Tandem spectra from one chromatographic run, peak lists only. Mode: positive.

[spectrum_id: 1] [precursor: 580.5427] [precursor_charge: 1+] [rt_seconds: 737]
475.3450; 283
492.8142; 104
493.4307; 1000

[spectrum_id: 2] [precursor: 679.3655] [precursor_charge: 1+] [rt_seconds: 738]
535.2521; 48
661.3787; 1000
662.4527; 712

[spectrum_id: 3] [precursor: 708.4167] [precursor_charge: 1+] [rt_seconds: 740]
184.1317; 309
250.3118; 322
291.2878; 284
393.3984; 203
452.4700; 204
462.3083; 396
464.3412; 233
508.4915; 214
567.5488; 580
592.4933; 328
617.0084; 299
621.4308; 745
623.3503; 679
648.3743; 632
649.7891; 518
650.6120; 613
690.7279; 1000
691.6401; 499

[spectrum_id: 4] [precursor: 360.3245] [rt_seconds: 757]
359.2935; 9
359.3161; 16
359.3350; 17
359.3717; 1000
360.2711; 18
360.3270; 131
360.3728; 145

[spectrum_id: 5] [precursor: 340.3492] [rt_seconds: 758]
158.1180; 11
256.2643; 51
257.2677; 166
258.2706; 40
340.3530; 1000

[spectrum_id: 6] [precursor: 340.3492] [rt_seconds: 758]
158.0859; 41
256.2956; 367
257.3029; 1000
258.2671; 127

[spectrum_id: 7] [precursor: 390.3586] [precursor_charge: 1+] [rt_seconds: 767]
161.1444; 60
208.1408; 78
217.1284; 56
278.3176; 51
305.2908; 126
306.3446; 78
308.2579; 106
346.3644; 55
354.2797; 64
358.4168; 73
373.3760; 1000
374.1769; 86

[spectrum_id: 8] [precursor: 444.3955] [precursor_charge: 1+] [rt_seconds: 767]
222.1098; 182
283.2955; 165
289.2538; 226
305.0781; 162
328.2653; 146
340.4131; 465
359.1825; 288
362.7887; 284
382.3394; 169
384.0011; 205
386.2522; 569
392.8839; 170
402.0618; 197
409.2642; 162
425.2923; 230
426.4611; 737
427.3817; 1000
429.0475; 354

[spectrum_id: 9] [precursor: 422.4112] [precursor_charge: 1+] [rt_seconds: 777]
132.1328; 274
136.0094; 124
171.2124; 225
242.2718; 187
255.1803; 109
260.2995; 137
263.1671; 133
265.2591; 139
277.2046; 168
295.2415; 225
304.2665; 135
309.2640; 117
337.2667; 145
339.0641; 398
363.3055; 115
364.3700; 864
390.3907; 295
404.4436; 1000

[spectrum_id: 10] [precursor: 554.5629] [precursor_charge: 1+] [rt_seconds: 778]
240.2349; 136
268.2743; 170
287.3297; 72
309.3185; 75
453.4939; 1000
467.4280; 40
536.5214; 750
537.4666; 328

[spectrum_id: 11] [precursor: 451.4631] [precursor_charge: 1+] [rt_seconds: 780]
195.1141; 247
307.1736; 250
314.3335; 243
333.2427; 337
350.3502; 192
364.4058; 278
366.2617; 452
369.2549; 471
370.1797; 176
381.4420; 523
384.8310; 201
391.2382; 469
393.3857; 862
405.3206; 279
406.3980; 306
409.2961; 318
433.4729; 1000
451.4643; 522

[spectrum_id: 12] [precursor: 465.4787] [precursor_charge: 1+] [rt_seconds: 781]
111.1241; 98
269.3315; 80
285.1523; 97
325.0382; 68
335.2343; 89
361.2140; 85
377.3352; 132
383.1398; 208
395.6747; 93
403.4532; 163
405.1995; 150
407.3902; 100
409.2840; 59
419.3062; 92
429.4795; 140
434.3660; 76
447.3972; 1000
448.3374; 165

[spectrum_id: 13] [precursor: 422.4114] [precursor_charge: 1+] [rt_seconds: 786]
92.1209; 103
184.0262; 150
222.2548; 212
240.2555; 131
248.1439; 115
291.1734; 202
303.0536; 119
317.2140; 255
322.3266; 99
334.2864; 122
337.2037; 256
340.3866; 860
347.3071; 218
364.4487; 914
380.0525; 133
404.2280; 1000
405.1816; 720
405.8059; 116

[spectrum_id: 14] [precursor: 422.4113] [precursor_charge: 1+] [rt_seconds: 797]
131.1744; 102
151.0846; 86
175.1087; 102
200.1880; 176
228.2874; 113
258.2756; 102
271.8275; 112
278.1910; 106
281.2750; 110
286.1755; 85
297.3389; 106
334.3850; 180
352.3416; 150
364.4068; 471
365.2745; 131
377.3521; 220
404.3564; 1000
405.4036; 758

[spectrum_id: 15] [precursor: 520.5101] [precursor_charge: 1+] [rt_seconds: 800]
228.2410; 96
502.5893; 1000
503.5775; 577

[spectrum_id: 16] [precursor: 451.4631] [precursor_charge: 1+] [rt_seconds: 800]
179.2265; 142
216.0812; 233
223.7933; 156
250.0161; 178
267.1038; 123
269.3031; 1000
294.0901; 155
351.3316; 291
369.0336; 193
392.1955; 220
393.4271; 225
405.4210; 197
410.9467; 168
416.3604; 121
423.5190; 197
432.3403; 219
433.4701; 608
434.4280; 793

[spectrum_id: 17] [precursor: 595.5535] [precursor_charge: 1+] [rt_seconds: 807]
240.2066; 945
253.2371; 611
268.2439; 1000
271.2116; 737
281.2664; 731
299.2697; 794
367.3266; 60
368.3355; 261
395.4683; 49
396.3775; 216

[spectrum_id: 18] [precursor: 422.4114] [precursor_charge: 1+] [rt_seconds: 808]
122.1168; 109
181.0861; 99
216.1687; 81
222.1505; 159
255.9801; 143
304.2890; 122
307.2085; 97
308.3181; 91
316.3699; 133
335.2892; 142
340.7743; 336
351.3857; 133
362.3674; 184
364.3915; 542
373.3644; 149
382.3514; 282
390.2938; 326
404.3347; 1000

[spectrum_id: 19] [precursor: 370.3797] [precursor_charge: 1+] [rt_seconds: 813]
133.1162; 40
204.1668; 52
217.2371; 66
227.0652; 1000
310.3742; 258
311.3592; 202
314.3184; 71
327.8022; 94
351.7235; 93
352.4283; 807
353.3356; 294

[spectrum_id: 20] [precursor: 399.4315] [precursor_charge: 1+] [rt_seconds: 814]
94.1227; 206
115.9990; 173
126.9709; 195
140.1214; 185
161.0107; 158
178.9674; 211
199.0733; 507
232.0115; 197
321.3391; 187
324.0009; 210
333.2188; 346
338.3430; 281
339.3459; 1000
387.2263; 173

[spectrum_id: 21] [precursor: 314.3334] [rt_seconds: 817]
68.0735; 53
81.0183; 225
151.1924; 61
165.1996; 44
181.9738; 60
186.1299; 71
279.2538; 147
284.3575; 193
296.3226; 1000
297.1661; 89

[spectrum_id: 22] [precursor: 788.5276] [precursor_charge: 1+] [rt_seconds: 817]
770.6163; 1000
771.6282; 373

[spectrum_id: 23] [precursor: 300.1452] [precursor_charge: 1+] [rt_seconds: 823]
268.2640; 200
269.2673; 53
282.2451; 10
282.2805; 35
300.1452; 1000

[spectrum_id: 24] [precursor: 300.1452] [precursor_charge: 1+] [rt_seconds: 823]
268.2596; 1000
269.3293; 211
282.3083; 450

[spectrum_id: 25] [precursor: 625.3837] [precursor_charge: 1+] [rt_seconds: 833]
337.2341; 43
338.3178; 50
339.3282; 139
462.8758; 82
464.2457; 1000
543.2656; 62
606.3309; 71
607.4221; 99

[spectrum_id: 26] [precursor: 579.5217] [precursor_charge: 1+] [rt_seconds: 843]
503.4696; 1000
520.8104; 76
521.5162; 711
561.5332; 333
562.5877; 49

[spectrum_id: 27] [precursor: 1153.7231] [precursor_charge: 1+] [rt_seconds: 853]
315.3085; 171
390.7933; 208
682.6749; 115
794.1390; 190
823.2292; 122
849.8572; 99
995.8689; 150
1001.7546; 97
1045.7751; 103
1068.4584; 727
1071.2758; 294
1080.3239; 166
1089.5409; 166
1092.6735; 129
1093.7184; 1000
1095.5333; 440
1110.9659; 129
1136.5328; 141

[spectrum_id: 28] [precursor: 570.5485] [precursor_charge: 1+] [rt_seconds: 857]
121.1345; 66
135.0686; 84
207.1546; 55
225.2217; 446
254.3101; 146
268.1674; 69
272.2196; 1000
283.2310; 54
292.3071; 69
328.3040; 151
371.2887; 60
488.1789; 50
496.3398; 131
511.1662; 109
512.4222; 381
552.5854; 147
553.4163; 603
570.5421; 108

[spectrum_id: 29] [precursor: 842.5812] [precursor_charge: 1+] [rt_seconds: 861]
441.2971; 318
459.3298; 426
463.3536; 622
464.3679; 197
485.2552; 451
486.2710; 217
487.3357; 598
505.2844; 1000
657.6133; 158
698.5196; 212
701.5058; 275
724.7236; 132
757.1418; 139
760.6885; 150
782.3831; 352
783.5372; 233
824.8733; 184
825.6962; 443

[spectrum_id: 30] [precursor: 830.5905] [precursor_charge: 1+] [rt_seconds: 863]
208.0359; 294
283.1732; 407
570.6469; 911
571.6296; 487
626.6142; 222
645.4045; 532
681.3591; 228
685.4583; 406
689.5573; 281
707.3522; 255
742.6754; 205
770.4940; 261
771.6532; 692
772.8310; 259
794.6283; 265
800.5551; 543
812.4968; 1000
813.7546; 659

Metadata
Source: Homo sapiens
Instrument: LTQ Orbitrap Velos
Sample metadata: material: cells; treatment: viral protein NSP4 plasmid; strain: HEK293T; time: 48 h
Study: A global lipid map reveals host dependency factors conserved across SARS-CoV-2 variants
